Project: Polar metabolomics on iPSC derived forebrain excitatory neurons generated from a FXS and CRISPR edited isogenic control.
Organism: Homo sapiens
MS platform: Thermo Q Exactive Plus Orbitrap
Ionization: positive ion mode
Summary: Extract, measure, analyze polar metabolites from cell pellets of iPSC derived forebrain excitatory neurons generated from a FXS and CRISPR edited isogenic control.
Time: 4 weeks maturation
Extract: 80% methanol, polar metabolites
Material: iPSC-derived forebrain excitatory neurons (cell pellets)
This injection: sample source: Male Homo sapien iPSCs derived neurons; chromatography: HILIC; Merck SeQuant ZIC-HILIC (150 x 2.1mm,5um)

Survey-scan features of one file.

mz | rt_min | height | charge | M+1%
150.066 | 7.68 | 3.6e4 | - | -
262.128 | 7.71 | 1.9e5 | - | -
246.097 | 7.71 | 5.4e4 | - | -
550.063 | 7.71 | 4.1e4 | - | -
225.124 | 7.71 | 2.8e4 | - | -
147.065 | 7.73 | 6.7e4 | - | -
83.050 | 7.73 | 4.7e4 | - | -
186.076 | 7.73 | 4.2e4 | - | -
112.095 | 7.73 | 3.4e4 | - | -
248.113 | 7.73 | 3.2e4 | - | -
221.074 | 7.73 | 3.2e4 | - | -
144.138 | 7.73 | 2.8e4 | - | -
165.076 | 7.76 | 9.3e4 | - | -
129.055 | 7.76 | 9.3e4 | - | -
206.048 | 7.76 | 8.4e4 | - | -
111.044 | 7.76 | 6.5e4 | - | -
304.086 | 7.76 | 4.5e4 | - | -
287.060 | 7.76 | 3.9e4 | - | -
175.090 | 7.76 | 3.6e4 | - | -
215.158 | 7.76 | 3.2e4 | - | -
397.044 | 7.76 | 3.2e4 | - | -
223.119 | 7.76 | 3.1e4 | - | -
391.053 | 7.78 | 2.2e5 | - | -
495.063 | 7.78 | 1.4e5 | - | -
158.981 | 7.78 | 1.1e5 | - | -
660.063 | 7.78 | 5.6e4 | - | -
721.055 | 7.78 | 4.7e4 | - | -
279.101 | 7.78 | 2.6e4 | - | -
107.049 | 7.78 | 2.4e4 | - | -
444.056 | 7.81 | 5.0e5 | - | -
499.057 | 7.81 | 4.8e5 | - | -
501.054 | 7.81 | 4.0e5 | - | -
497.060 | 7.81 | 4.0e5 | - | -
336.053 | 7.81 | 3.8e5 | - | -
717.061 | 7.81 | 3.6e5 | - | -
177.044 | 7.81 | 3.6e5 | - | -
448.051 | 7.81 | 3.4e5 | - | -
179.041 | 7.81 | 3.3e5 | - | -
709.073 | 7.81 | 2.9e5 | - | -
342.044 | 7.81 | 2.7e5 | - | -
283.050 | 7.81 | 2.2e5 | - | -
287.044 | 7.81 | 2.1e5 | - | -
393.050 | 7.81 | 2.1e5 | - | -
442.059 | 7.81 | 2.1e5 | - | -
503.051 | 7.81 | 2.0e5 | - | -
719.058 | 7.81 | 1.7e5 | - | -
389.056 | 7.81 | 1.1e5 | - | -
181.038 | 7.81 | 1.0e5 | - | -
395.047 | 7.81 | 1.0e5 | - | -
505.048 | 7.81 | 6.9e4 | - | -
344.041 | 7.81 | 6.8e4 | - | -
554.057 | 7.81 | 6.6e4 | - | -
607.060 | 7.81 | 6.3e4 | - | -
160.076 | 7.81 | 5.3e4 | - | -
174.994 | 7.81 | 5.2e4 | - | -
658.066 | 7.81 | 4.4e4 | - | -
609.057 | 7.81 | 3.7e4 | - | -
79.229 | 7.81 | 3.2e4 | - | -
285.047 | 7.83 | 3.0e5 | - | -
156.984 | 7.83 | 3.0e5 | - | -
450.048 | 7.83 | 1.5e5 | - | -
347.094 | 7.83 | 9.0e4 | - | -
200.007 | 7.83 | 7.6e4 | - | -
707.075 | 7.83 | 7.5e4 | - | -
178.061 | 7.83 | 7.1e4 | - | -
552.060 | 7.83 | 6.2e4 | - | -
289.041 | 7.83 | 6.0e4 | - | -
452.045 | 7.83 | 4.2e4 | - | -
152.057 | 7.83 | 4.1e4 | - | -
662.060 | 7.83 | 3.7e4 | - | -
79.451 | 7.83 | 2.5e4 | - | -
178.071 | 7.85 | 2.0e5 | - | -
183.087 | 7.85 | 7.2e4 | - | -
137.046 | 7.85 | 4.9e4 | - | -
113.035 | 7.85 | 4.5e4 | - | -
381.129 | 7.85 | 3.7e4 | - | -
353.207 | 7.85 | 3.7e4 | - | -
603.066 | 7.85 | 3.4e4 | - | -
188.130 | 7.85 | 3.0e4 | - | -
156.138 | 7.85 | 3.0e4 | - | -
274.092 | 7.88 | 2.5e5 | - | -
198.011 | 7.88 | 2.1e5 | - | -
310.113 | 7.88 | 1.4e5 | - | -
172.060 | 7.88 | 4.0e4 | - | -
192.077 | 7.88 | 3.7e4 | - | -
103.123 | 7.88 | 3.3e4 | - | -
157.061 | 7.88 | 3.3e4 | - | -
219.097 | 7.88 | 3.1e4 | - | -
144.066 | 7.90 | 3.0e5 | - | -
292.103 | 7.90 | 1.2e5 | - | -
155.081 | 7.90 | 4.6e4 | - | -
85.029 | 7.90 | 4.3e4 | - | -
228.123 | 7.90 | 3.8e4 | - | -
193.122 | 7.90 | 3.4e4 | - | -
195.113 | 7.90 | 3.2e4 | - | -
154.050 | 7.90 | 3.1e4 | - | -
305.069 | 7.93 | 2.8e5 | - | -
101.108 | 7.93 | 2.3e5 | - | -
440.093 | 7.93 | 1.5e5 | - | -
247.140 | 7.93 | 1.4e5 | - | -
120.052 | 7.93 | 1.4e5 | - | -
241.155 | 7.93 | 1.4e5 | - | -
268.104 | 7.93 | 1.4e5 | - | -
142.948 | 7.93 | 1.0e5 | - | -
403.134 | 7.93 | 6.6e4 | - | -
231.098 | 7.93 | 6.5e4 | - | -
191.103 | 7.93 | 5.5e4 | - | -
188.071 | 7.93 | 5.3e4 | - | -
275.124 | 7.93 | 4.6e4 | - | -
167.090 | 7.93 | 3.2e4 | - | -
195.080 | 7.95 | 2.1e5 | - | -
190.051 | 7.95 | 1.9e5 | - | -
213.094 | 7.95 | 1.7e5 | - | -
263.074 | 7.95 | 1.5e5 | - | -
424.115 | 7.95 | 1.5e5 | - | -
332.095 | 7.95 | 1.0e5 | - | -
234.097 | 7.95 | 1.0e5 | - | -
760.585 | 7.95 | 9.2e4 | - | -
206.025 | 7.95 | 8.3e4 | - | -
172.097 | 7.95 | 8.2e4 | - | -
418.111 | 7.95 | 7.4e4 | - | -
180.003 | 7.95 | 6.1e4 | - | -
252.988 | 7.95 | 5.6e4 | - | -
216.087 | 7.95 | 5.3e4 | - | -
537.156 | 7.95 | 4.6e4 | - | -
174.149 | 7.95 | 4.6e4 | - | -
205.097 | 7.95 | 4.1e4 | - | -
174.087 | 7.95 | 4.0e4 | - | -
184.073 | 7.97 | 5.0e5 | - | -
120.057 | 7.97 | 3.3e5 | - | -
299.052 | 7.97 | 2.9e5 | - | -
165.139 | 7.97 | 1.7e5 | - | -
201.160 | 7.97 | 1.3e5 | - | -
89.108 | 7.97 | 1.1e5 | - | -
148.112 | 7.97 | 1.1e5 | - | -
118.091 | 7.97 | 1.1e5 | - | -
261.120 | 7.97 | 1.1e5 | - | -
365.207 | 7.97 | 9.5e4 | - | -
137.082 | 7.97 | 8.7e4 | - | -
234.185 | 7.97 | 7.2e4 | - | -
318.097 | 7.97 | 6.0e4 | - | -
170.092 | 7.97 | 5.7e4 | - | -
269.211 | 7.97 | 4.8e4 | - | -
188.035 | 7.97 | 4.1e4 | - | -
103.087 | 7.97 | 3.7e4 | - | -
125.071 | 8.00 | 3.9e5 | - | -
214.067 | 8.00 | 3.7e5 | - | -
230.045 | 8.00 | 3.5e5 | - | -
380.151 | 8.00 | 2.5e5 | 1 | 36
198.043 | 8.00 | 2.4e5 | - | -
203.053 | 8.00 | 2.1e5 | - | -
212.104 | 8.00 | 2.0e5 | - | -
283.075 | 8.00 | 1.7e5 | - | -
143.082 | 8.00 | 1.6e5 | - | -
100.076 | 8.00 | 1.4e5 | - | -
217.062 | 8.00 | 1.4e5 | - | -
162.076 | 8.00 | 1.1e5 | - | -
216.066 | 8.00 | 1.1e5 | - | -
212.128 | 8.00 | 1.0e5 | - | -
260.172 | 8.00 | 9.4e4 | - | -
158.081 | 8.00 | 9.3e4 | - | -
401.214 | 8.00 | 8.9e4 | - | -
173.041 | 8.00 | 8.3e4 | - | -
206.991 | 8.00 | 8.2e4 | - | -
189.018 | 8.00 | 8.1e4 | - | -
358.197 | 8.00 | 7.6e4 | - | -
272.999 | 8.00 | 6.8e4 | - | -
150.077 | 8.00 | 6.6e4 | - | -
75.058 | 8.00 | 6.5e4 | - | -
170.129 | 8.00 | 6.2e4 | - | -
253.013 | 8.00 | 5.3e4 | - | -
188.092 | 8.00 | 4.9e4 | - | -
166.123 | 8.00 | 4.7e4 | - | -
181.097 | 8.00 | 4.5e4 | - | -
97.076 | 8.02 | 5.0e5 | - | -
222.116 | 8.02 | 2.6e5 | - | -
182.085 | 8.02 | 2.6e5 | - | -
142.048 | 8.02 | 2.3e5 | - | -
161.092 | 8.02 | 2.0e5 | - | -
402.133 | 8.02 | 1.7e5 | - | -
198.080 | 8.02 | 1.7e5 | - | -
204.066 | 8.02 | 1.6e5 | - | -
193.095 | 8.02 | 1.3e5 | - | -
317.025 | 8.02 | 1.2e5 | - | -
436.083 | 8.02 | 1.2e5 | - | -
145.097 | 8.02 | 1.1e5 | - | -
118.082 | 8.02 | 1.0e5 | - | -
196.039 | 8.02 | 9.5e4 | - | -
252.144 | 8.02 | 8.2e4 | - | -
186.160 | 8.02 | 8.1e4 | - | -
139.050 | 8.02 | 6.9e4 | - | -
183.160 | 8.02 | 5.5e4 | - | -
319.021 | 8.02 | 5.1e4 | - | -
180.032 | 8.02 | 5.1e4 | - | -
106.087 | 8.05 | 4.5e5 | - | -
121.063 | 8.05 | 3.2e5 | - | -
251.017 | 8.05 | 1.5e5 | - | -
297.111 | 8.05 | 1.5e5 | - | -
375.117 | 8.05 | 1.4e5 | - | -
180.062 | 8.05 | 1.1e5 | - | -
